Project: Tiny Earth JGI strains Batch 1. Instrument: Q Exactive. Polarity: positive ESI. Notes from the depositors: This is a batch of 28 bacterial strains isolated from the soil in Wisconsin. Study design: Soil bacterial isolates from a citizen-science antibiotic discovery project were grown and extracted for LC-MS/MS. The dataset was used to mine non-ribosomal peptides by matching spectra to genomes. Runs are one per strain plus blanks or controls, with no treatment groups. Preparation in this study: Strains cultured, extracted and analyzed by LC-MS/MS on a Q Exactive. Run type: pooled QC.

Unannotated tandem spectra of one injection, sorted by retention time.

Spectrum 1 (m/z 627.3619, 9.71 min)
>20% at m/z 70.067.
<20% at m/z 71.070 72.082 84.046 86.098 116.072 120.083 136.078 183.152 217.136 229.158 230.117.

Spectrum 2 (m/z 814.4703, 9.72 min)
>20% at m/z 70.067.
<20% at m/z 71.070 72.082 84.046 86.098 101.073 110.073 115.089 120.083 136.078 155.084 183.152 215.142 217.137 226.122 227.106 229.158 230.117 244.133 245.132 383.234.

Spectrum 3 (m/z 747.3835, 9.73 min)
>20% at m/z 70.067.
<20% at m/z 71.070 72.083 86.098 110.073 120.083 136.078 155.084 183.152 217.137 229.158 383.234.

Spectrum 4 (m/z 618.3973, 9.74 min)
>20% at m/z 70.067 72.082.
<20% at m/z 71.070 84.046 86.098 116.073 120.083 136.078 229.158 230.117.

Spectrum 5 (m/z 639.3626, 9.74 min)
>20% at m/z 70.067.
<20% at m/z 71.070 72.082 84.046 86.098 116.073 120.083 136.078 183.152 217.137 229.158 230.117.

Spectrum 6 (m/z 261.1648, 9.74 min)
>20% at m/z 70.067 72.082 86.098 116.073 120.083 229.158 230.117.
<20% at m/z 71.070 118.088 136.078 147.079 171.152 199.147 215.142 217.137 223.111 227.106 230.161 235.147 244.133 245.132 261.163.

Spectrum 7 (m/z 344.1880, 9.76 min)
>20% at m/z 70.067 72.082 86.098 116.073 229.158.
<20% at m/z 71.070 118.088 120.083 136.078 171.152 199.147 217.137 227.106 230.117 235.147 244.132 344.186.

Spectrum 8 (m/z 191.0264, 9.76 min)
>20% at m/z 70.067 72.083 86.098 98.977 116.073 116.988 118.088 120.083.
<20% at m/z 71.070 117.076 132.104 134.999 136.078 147.079 171.116 171.152 182.157.

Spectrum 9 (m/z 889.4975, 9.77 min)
>20% at m/z 70.067 217.137 229.158 383.235.
<20% at m/z 72.083 86.098 110.073 120.083 136.078 155.084 169.136 183.152 226.122 227.106 235.148 244.133 245.132 263.143 286.181 337.229 384.238 627.360.

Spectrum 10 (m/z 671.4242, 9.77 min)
>20% at m/z 70.067.
<20% at m/z 71.070 72.082 86.098 120.083 136.078 183.152 217.137 229.158 230.117 244.132.

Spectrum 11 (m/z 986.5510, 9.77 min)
>20% at m/z 70.067 155.084 229.158.
<20% at m/z 71.070 72.082 86.098 110.073 120.083 127.089 136.078 183.152 217.137 226.122 227.106 235.148 245.132 263.143 286.180 337.228 383.234 384.237.

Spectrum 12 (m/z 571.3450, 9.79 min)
>20% at m/z 70.067 72.082.
<20% at m/z 71.070 84.046 86.098 116.073 118.088 120.083 136.078 171.152 183.152 199.111 217.137 227.106 229.158 230.117 244.132 245.132.
